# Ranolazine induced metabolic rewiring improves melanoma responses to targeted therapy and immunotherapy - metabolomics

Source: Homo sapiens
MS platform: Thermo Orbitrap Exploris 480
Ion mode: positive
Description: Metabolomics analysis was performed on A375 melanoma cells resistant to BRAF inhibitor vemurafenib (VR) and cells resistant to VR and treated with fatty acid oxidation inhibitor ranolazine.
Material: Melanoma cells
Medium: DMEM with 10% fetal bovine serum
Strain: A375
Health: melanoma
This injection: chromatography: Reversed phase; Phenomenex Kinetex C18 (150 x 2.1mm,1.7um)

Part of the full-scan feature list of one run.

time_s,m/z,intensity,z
1,88.509,2.4e6,-
1,99.014,2.5e6,-
1,87.004,1.9e6,-
1,68.993,1.6e6,-
1,131.974,1.3e6,-
2,89.507,4.4e7,1
2,182.985,1.6e7,1
2,113.964,1.2e7,1
2,159.969,3.5e6,1
2,97.515,2.7e6,-
2,287.889,2.6e6,-
2,118.528,2.1e6,-
2,98.512,4.2e7,1
2,113.964,1.1e7,1
2,112.528,3.7e6,-
2,77.999,2.8e6,-
2,87.004,1.9e6,-
2,110.020,1.3e7,-
3,113.964,1.0e7,-
3,98.512,3.7e7,-
3,89.507,3.7e7,-
4,111.020,2.2e6,-
4,172.133,2.0e6,-
5,98.512,2.7e7,-
5,110.020,8.7e6,-
6,99.512,2.7e6,-
6,110.020,6.8e6,-
6,113.964,5.3e6,-
7,89.507,2.0e7,-
7,98.512,1.8e7,-
8,89.507,2.3e7,-
9,89.507,1.6e7,-
12,98.512,1.3e7,-
14,89.507,1.3e7,-
14,110.020,3.9e6,-
14,113.964,3.3e6,-
14,90.526,2.0e6,-
14,99.513,1.6e6,-
16,89.507,1.3e7,-
16,90.526,1.9e6,-
16,98.512,1.2e7,-
16,113.964,3.1e6,-
16,158.961,1.6e6,-
17,98.512,1.3e7,-
17,110.020,3.8e6,-
17,89.507,1.2e7,-
17,141.959,4.0e6,-
19,89.507,1.2e7,-
20,89.507,1.1e7,-
21,98.512,1.2e7,-
23,89.507,1.2e7,-
24,89.507,1.1e7,-
24,110.020,3.4e6,-
26,89.507,1.1e7,-
26,99.512,1.4e6,-
27,98.512,1.1e7,-
27,89.507,1.1e7,-
27,99.512,1.4e6,-
27,158.961,1.8e6,-
29,110.020,3.2e6,-
29,90.526,2.0e6,-
29,99.513,1.4e6,-
31,172.133,2.2e6,-
31,98.512,1.1e7,-
32,98.512,1.0e7,-
32,110.020,3.2e6,-
33,89.507,1.1e7,-
34,98.512,1.1e7,-
34,82.537,1.9e6,-
35,82.537,1.0e7,-
35,73.532,4.4e6,-
35,158.003,2.4e6,1
35,151.035,2.1e6,1
36,94.045,3.5e6,-
36,83.536,1.5e6,-
36,83.038,1.3e6,-
36,82.537,1.1e7,1
36,73.532,6.4e6,-
37,272.944,1.5e6,1
38,634.876,1.8e7,1
38,702.864,1.7e7,1
38,770.851,1.3e7,1
38,838.838,1.0e7,1
38,425.215,8.9e6,1
38,668.870,6.4e6,1
38,906.826,6.2e6,1
38,736.857,5.3e6,1
38,804.845,4.7e6,1
38,600.883,3.6e6,1
38,194.115,3.4e6,1
38,872.832,2.9e6,1
38,203.223,2.7e6,-
38,710.851,2.6e6,1
38,974.813,2.3e6,-
38,676.857,2.3e6,1
38,744.845,2.2e6,1
38,940.820,2.0e6,1
38,778.838,2.0e6,1
38,812.832,1.7e6,1
38,703.365,1.7e6,2
38,642.863,1.6e6,1
38,846.825,1.6e6,1
38,180.099,1.5e6,-
38,737.359,1.5e6,2
38,771.353,1.4e6,2
38,880.819,1.3e6,1
38,635.378,1.3e6,-
38,914.813,1.2e6,1
38,669.372,1.2e6,2
38,226.951,9.9e7,1
38,430.914,2.5e7,1
38,362.926,2.5e7,1
38,498.901,1.8e7,1
38,566.889,1.6e7,1
38,294.939,1.2e7,1
38,446.888,3.0e6,1
38,514.875,1.9e6,-
38,582.863,1.6e6,-
38,650.850,1.6e6,1
38,175.119,1.6e6,-
38,718.838,1.6e6,1
38,786.825,1.6e6,1
38,90.977,3.6e7,1
38,158.964,2.4e7,1
38,242.925,8.8e6,1
38,322.887,3.9e6,-
38,378.900,3.4e6,-
38,368.892,2.7e6,-
38,254.899,2.1e6,-
38,310.913,1.9e6,-
39,164.930,1.3e7,-
39,488.873,5.9e6,-
39,232.917,5.4e6,-
39,300.905,5.3e6,-
39,216.923,3.4e7,-
39,218.920,1.1e7,-
39,232.897,4.3e6,-
39,148.935,1.8e6,-
39,290.876,1.8e6,-
39,280.092,6.6e6,-
39,208.891,5.8e6,-
39,324.808,2.2e6,-
39,382.767,1.7e6,-
39,322.811,1.6e6,-
39,222.868,1.5e6,-
39,98.919,1.2e6,-
39,80.948,2.4e7,-
39,104.107,8.7e6,-
39,82.945,8.6e6,-
39,256.821,7.8e6,-
39,265.112,7.6e6,-
39,222.889,6.2e6,-
39,254.824,6.1e6,-
39,314.779,4.8e6,-
39,280.847,4.7e6,-
39,372.738,4.0e6,-
39,196.865,3.8e6,-
39,138.907,3.8e6,-
39,258.818,3.7e6,-
39,198.862,3.5e6,-
39,96.922,3.2e6,-
39,316.776,3.2e6,-
39,374.735,3.0e6,-
39,432.694,2.9e6,-
39,430.697,2.9e6,-
39,282.844,2.8e6,-
39,340.803,2.6e6,-
39,312.782,2.5e6,-
39,338.806,2.5e6,-
39,180.904,2.4e6,-
39,140.904,2.4e6,-
39,398.762,2.2e6,-
39,456.720,2.2e6,-
39,224.886,2.1e6,-
39,370.741,2.0e6,-
39,490.652,1.9e6,-
39,396.765,1.6e6,-
39,514.679,1.5e6,-
39,434.691,1.5e6,-
39,428.700,1.5e6,-
39,454.723,1.4e6,-
39,272.795,1.4e6,-
39,458.717,1.4e6,-
39,376.732,1.3e6,-
40,258.110,1.9e6,-
40,258.865,1.4e6,-
40,137.071,4.9e6,1
40,148.060,4.3e6,1
40,105.110,1.9e6,-
40,162.112,3.9e6,1
40,192.024,1.7e6,-
40,219.048,1.3e6,-
40,203.053,1.2e6,-
41,116.071,6.2e6,-
42,112.112,1.4e7,1
42,132.102,1.0e7,1
42,118.086,6.7e6,1
42,148.043,3.4e6,-
42,182.081,3.1e6,-
42,352.055,3.1e6,-
42,159.028,2.2e6,-
42,137.046,2.0e6,-
42,136.062,1.9e6,-
42,86.097,1.7e6,-
42,79.021,1.4e6,-
42,215.016,1.3e6,-
42,173.078,1.7e6,-
42,142.948,9.0e6,-
42,164.930,1.5e7,-
42,222.889,4.9e6,-
42,342.848,1.8e6,-
42,284.889,1.2e6,-
43,98.984,1.4e7,-
43,80.948,9.5e6,-
43,320.866,1.4e6,-
44,98.984,1.6e7,-
44,262.907,4.2e6,-
44,217.105,1.2e6,-
44,382.866,1.4e6,-
44,98.984,2.5e7,-
45,268.104,2.1e6,-
45,172.133,2.2e6,-
46,98.984,2.9e7,-
46,308.091,5.4e6,1
46,112.112,2.9e6,1
46,148.043,1.6e6,1
46,182.081,1.4e6,1
46,79.021,1.2e6,-
47,98.512,2.9e6,-
47,89.507,2.9e6,-
47,172.956,2.1e6,1
47,282.279,1.5e6,-
47,132.102,2.5e6,-
48,193.930,1.2e6,-
49,89.507,6.8e6,-
49,110.020,2.8e6,-
50,308.091,1.8e6,1
52,98.512,7.1e6,-
53,132.102,4.2e6,1
54,98.512,7.6e6,-
55,89.507,8.0e6,-
56,98.512,7.9e6,-
58,159.113,1.6e6,-
59,110.020,3.1e6,-
59,141.959,2.2e6,-
63,98.512,8.8e6,-
63,110.020,3.1e6,-
63,113.964,2.1e6,1
63,90.526,1.9e6,-
63,89.507,8.9e6,-
64,81.521,1.6e6,-
65,110.020,3.2e6,-
66,159.113,1.6e6,-
66,166.086,1.2e6,-
67,89.507,9.3e6,-
68,110.020,3.4e6,-
71,89.507,9.6e6,-
71,98.512,9.4e6,-
72,110.020,3.6e6,-
74,89.507,9.2e6,-
77,89.507,9.2e6,-
79,89.507,9.4e6,-
80,89.507,8.5e6,-
81,110.020,2.9e6,-
82,98.512,9.6e6,-
84,110.020,3.0e6,-
85,89.507,9.0e6,-
85,166.086,2.2e6,-
85,90.526,2.0e6,-
86,110.020,3.1e6,-
87,81.521,1.7e6,-
87,89.507,9.5e6,-
87,110.020,2.9e6,-
88,113.964,2.4e6,-
90,89.507,9.1e6,-
90,110.020,3.0e6,-
91,110.020,3.5e6,-
91,182.985,3.1e6,-
91,141.959,2.8e6,-
91,158.003,1.3e6,-
92,98.512,9.4e6,-
92,89.507,8.7e6,-
93,89.507,8.9e6,-
93,110.020,3.1e6,-
95,98.512,9.0e6,-
96,159.113,1.7e6,-
97,110.020,3.1e6,-
97,131.118,1.6e6,1
99,89.507,8.3e6,-
101,110.020,2.8e6,-
102,89.507,7.6e6,-
104,80.050,2.3e6,-
105,89.507,9.0e6,-
105,110.020,5.6e6,-
106,98.512,9.0e6,-
106,239.149,1.6e6,1
106,205.097,8.6e6,1
106,188.071,6.1e6,1
107,113.964,2.5e6,-
108,183.535,1.4e6,2
109,293.100,2.1e7,1
109,563.210,9.1e6,1
109,165.076,8.4e6,1
109,288.144,3.2e6,1
109,271.118,3.0e6,1
109,129.055,2.0e6,1
109,298.077,1.7e6,2
109,183.086,1.7e6,1
109,147.065,1.6e6,1
109,335.106,1.3e6,1
109,110.020,8.4e6,-
109,80.050,4.6e6,-
109,89.507,7.4e6,-
109,241.204,4.3e6,2
109,215.125,1.4e6,1
110,154.990,1.9e6,-
110,110.020,8.4e6,-
111,342.264,5.5e6,1
111,403.233,9.3e6,1
111,111.020,4.1e6,-
111,112.018,1.8e6,-
112,425.215,1.9e6,1
112,172.133,2.7e6,1
113,353.117,2.5e6,1
113,273.167,1.4e6,1
113,80.050,6.0e6,-
114,243.088,6.9e6,1
114,246.243,2.3e6,1
115,89.507,5.2e6,-
116,185.115,2.0e6,1
116,80.050,9.1e6,-
116,163.133,1.8e6,1
118,274.274,9.5e6,1
119,230.248,4.6e6,1
119,455.168,2.4e6,1
119,450.212,1.5e6,1
119,244.191,2.2e6,1
119,226.180,1.9e6,1
119,427.267,4.9e6,1
119,387.274,2.1e6,1
119,405.285,1.8e6,1
120,110.020,1.0e7,-
120,272.258,2.4e6,1
121,129.055,2.1e6,-
121,397.105,8.5e6,1
121,388.176,3.2e6,1
121,406.186,1.7e6,1
121,113.071,1.5e6,-
121,376.175,3.3e8,1
121,359.149,3.3e8,1
121,447.180,1.4e8,1
121,734.317,4.9e7,1
121,341.138,3.1e7,1
121,165.076,3.0e7,1
121,253.107,1.8e7,1
121,438.191,1.3e7,1
121,402.191,1.1e7,1
121,744.251,7.7e6,2
121,235.096,7.2e6,1
121,129.055,6.9e6,1
121,91.054,6.7e6,1
121,271.118,5.2e6,1
121,267.086,4.5e6,1
121,404.207,4.1e6,1
121,251.091,4.1e6,1
121,183.086,3.5e6,1
121,81.591,2.6e6,-
121,249.076,1.6e6,1
121,357.134,1.6e6,-
121,111.044,1.3e6,-
121,416.207,1.2e6,1
122,381.131,1.3e8,1
122,739.273,2.8e7,1
122,147.065,1.4e7,1
122,732.554,1.0e7,1
122,703.575,7.0e6,1
122,565.179,6.7e6,2
122,808.586,2.5e6,-
122,772.585,1.6e6,1
122,82.142,1.5e6,-
122,343.296,1.4e6,1
122,69.033,1.4e6,-
122,730.539,1.4e6,-
122,755.247,1.4e6,1
122,202.078,1.3e6,-
122,107.049,1.2e6,-
122,758.570,8.2e6,1
122,227.409,1.7e6,-
122,386.108,4.1e6,2
122,784.586,3.1e6,1
122,227.551,2.7e6,2
122,782.570,2.2e6,-
122,295.227,1.8e6,1
122,810.602,1.4e6,1
123,331.248,4.0e6,1
123,746.570,3.2e6,1
123,248.064,1.9e6,-
123,809.589,1.3e6,-
123,427.267,3.2e6,1
123,299.110,3.1e6,1
